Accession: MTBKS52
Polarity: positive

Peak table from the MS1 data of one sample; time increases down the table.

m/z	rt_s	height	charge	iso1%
698.224	1037	3.9e1	1	49
555.567	1037	3.0e1	-	-
355.283	1037	2.9e1	-	-
707.507	1037	2.2e1	-	-
497.477	1037	2.1e1	-	-
394.355	1037	1.6e1	-	-
605.580	1037	6.4e1	-	-
628.578	1037	4.7e1	-	-
273.168	1037	2.8e1	-	-
440.382	1037	2.0e1	-	-
640.613	1038	6.0e1	-	-
581.585	1038	5.9e1	-	-
629.571	1038	3.9e1	-	-
545.480	1038	3.4e1	-	-
693.709	1038	2.6e1	-	-
538.539	1038	6.5e1	-	-
615.552	1038	5.8e1	-	-
577.541	1038	5.7e1	-	-
549.511	1038	4.9e1	-	-
640.636	1038	4.7e1	-	-
599.522	1038	4.0e1	-	-
711.654	1038	3.0e1	-	-
642.211	1039	3.1e1	-	-
480.451	1039	2.3e1	-	-
465.409	1039	1.7e1	-	-
688.664	1039	6.4e1	-	-
565.543	1039	5.7e1	-	-
603.564	1039	5.1e1	-	-
600.537	1039	4.6e1	-	-
525.510	1039	3.5e1	-	-
684.208	1039	2.6e1	-	-
643.213	1039	2.2e1	-	-
102.088	1039	2.0e1	-	-
170.098	1039	1.7e1	-	-
658.620	1040	5.4e1	-	-
399.311	1040	4.2e1	-	-
547.501	1040	3.5e1	-	-
602.565	1040	6.1e1	-	-
716.683	1040	4.2e1	-	-
532.477	1040	3.0e1	-	-
478.432	1040	2.1e1	-	-
555.447	1040	1.9e1	-	-
624.635	1041	7.2e1	-	-
567.559	1041	4.6e1	-	-
647.629	1041	4.5e1	-	-
586.540	1041	4.5e1	-	-
508.485	1041	3.8e1	-	-
732.734	1041	3.0e1	-	-
533.483	1041	2.9e1	-	-
683.635	1041	2.6e1	-	-
495.458	1041	2.2e1	-	-
513.422	1041	1.4e1	-	-
662.661	1041	6.8e1	-	-
524.513	1041	6.7e1	-	-
589.536	1041	5.2e1	-	-
561.515	1041	4.6e1	-	-
445.318	1041	3.0e1	-	-
585.505	1041	2.9e1	-	-
613.523	1041	2.9e1	-	-
574.526	1042	5.4e1	-	-
674.658	1042	5.4e1	-	-
522.499	1042	5.4e1	-	-
563.532	1042	5.0e1	-	-
313.235	1042	4.0e1	-	-
665.684	1042	3.7e1	-	-
687.658	1042	2.7e1	-	-
726.680	1042	2.6e1	-	-
526.426	1042	1.7e1	-	-
541.441	1042	1.7e1	-	-
477.413	1042	1.6e1	-	-
770.714	1042	1.4e1	-	-
633.604	1042	5.4e1	-	-
684.635	1042	3.8e1	-	-
706.718	1042	3.3e1	-	-
519.480	1042	2.4e1	-	-
518.472	1042	2.1e1	-	-
686.434	1042	1.9e1	-	-
593.577	1043	6.8e1	-	-
546.500	1043	5.0e1	-	-
704.695	1043	4.5e1	-	-
544.489	1043	2.9e1	-	-
493.449	1043	2.2e1	-	-
671.639	1043	2.1e1	-	-
664.671	1043	6.8e1	-	-
587.521	1043	5.9e1	-	-
540.541	1043	5.1e1	-	-
567.568	1043	4.4e1	-	-
700.669	1043	4.2e1	-	-
443.338	1043	3.8e1	-	-
498.493	1043	2.7e1	-	-
816.652	1043	2.2e1	-	-
616.578	1044	7.0e1	-	-
577.547	1044	6.2e1	-	-
401.292	1044	4.1e1	-	-
570.596	1044	2.8e1	-	-
515.426	1044	1.6e1	-	-
236.987	1044	1.4e1	-	-
551.526	1044	5.9e1	-	-
672.642	1044	5.5e1	-	-
686.647	1044	4.9e1	-	-
642.598	1044	4.5e1	-	-
539.536	1044	4.0e1	-	-
653.678	1044	3.8e1	-	-
657.603	1044	3.6e1	-	-
678.675	1045	6.8e1	-	-
591.567	1045	6.7e1	-	-
510.499	1045	5.2e1	-	-
560.515	1045	5.0e1	-	-
614.559	1045	4.7e1	-	-
718.703	1045	4.3e1	-	-
217.106	1045	3.1e1	-	-
506.465	1045	2.9e1	-	-
528.558	1045	1.9e1	-	-
505.450	1045	1.8e1	-	-
617.571	1045	5.2e1	-	-
512.515	1045	4.3e1	-	-
643.589	1045	4.1e1	-	-
339.352	1045	3.4e1	-	-
542.558	1045	2.8e1	-	-
607.591	1046	6.8e1	-	-
548.519	1046	6.1e1	-	-
666.673	1046	5.9e1	-	-
534.504	1046	5.0e1	-	-
656.613	1046	4.8e1	-	-
677.665	1046	4.6e1	-	-
441.307	1046	2.0e1	-	-
721.752	1046	1.8e1	-	-
756.620	1046	1.6e1	-	-
616.572	1046	6.6e1	-	-
764.532	1046	5.4e1	-	-
586.527	1046	5.2e1	-	-
613.537	1046	3.6e1	-	-
559.504	1046	3.5e1	-	-
746.745	1046	2.6e1	-	-
515.447	1046	2.0e1	-	-
786.768	1046	1.4e1	-	-
644.608	1047	6.5e1	-	-
575.531	1047	6.0e1	-	-
692.682	1047	5.2e1	1	66
520.480	1047	4.6e1	-	-
326.343	1047	3.7e1	-	-
720.721	1047	3.7e1	-	-
313.243	1047	3.0e1	-	-
492.451	1047	2.6e1	-	-
677.496	1047	2.4e1	-	-
527.550	1047	1.8e1	-	-
612.569	1047	5.0e1	-	-
561.511	1047	4.9e1	-	-
534.498	1047	4.3e1	-	-
495.456	1047	1.6e1	-	-
503.416	1047	1.5e1	-	-
478.442	1047	1.5e1	-	-
484.380	1047	1.5e1	-	-
609.603	1048	5.8e1	-	-
597.623	1048	4.0e1	-	-
654.610	1048	3.8e1	-	-
571.491	1048	3.5e1	-	-
698.640	1048	3.4e1	-	-
612.542	1048	3.4e1	-	-
669.637	1048	3.3e1	-	-
385.302	1048	3.0e1	-	-
598.629	1048	2.8e1	-	-
415.302	1048	2.4e1	-	-
466.426	1048	1.8e1	-	-
674.659	1048	6.3e1	-	-
603.566	1048	5.8e1	-	-
614.560	1048	5.1e1	-	-
651.640	1048	4.7e1	-	-
684.635	1048	4.1e1	-	-
339.346	1048	3.2e1	-	-
691.538	1048	2.8e1	-	-
719.535	1048	2.6e1	-	-
129.992	1048	2.3e1	-	-
170.094	1048	1.9e1	-	-
505.460	1048	1.9e1	-	-
638.652	1049	7.0e1	-	-
593.583	1049	6.5e1	-	-
579.564	1049	5.7e1	-	-
517.443	1049	3.2e1	-	-
540.551	1049	5.7e1	1	46
628.573	1049	5.4e1	-	-
629.568	1049	3.7e1	-	-
626.662	1049	3.1e1	-	-
136.023	1049	1.6e1	-	-
605.571	1050	6.7e1	-	-
621.616	1050	6.4e1	-	-
637.641	1050	5.7e1	-	-
601.545	1050	5.4e1	-	-
631.582	1050	5.2e1	-	-
691.686	1050	4.0e1	-	-
313.237	1050	3.4e1	-	-
747.568	1050	2.5e1	-	-
645.482	1050	1.8e1	-	-
531.379	1050	1.6e1	-	-
758.715	1050	1.6e1	-	-
355.276	1050	1.5e1	-	-
642.587	1050	6.0e1	-	-
565.543	1050	5.6e1	-	-
615.554	1050	5.4e1	-	-
595.593	1050	5.2e1	-	-
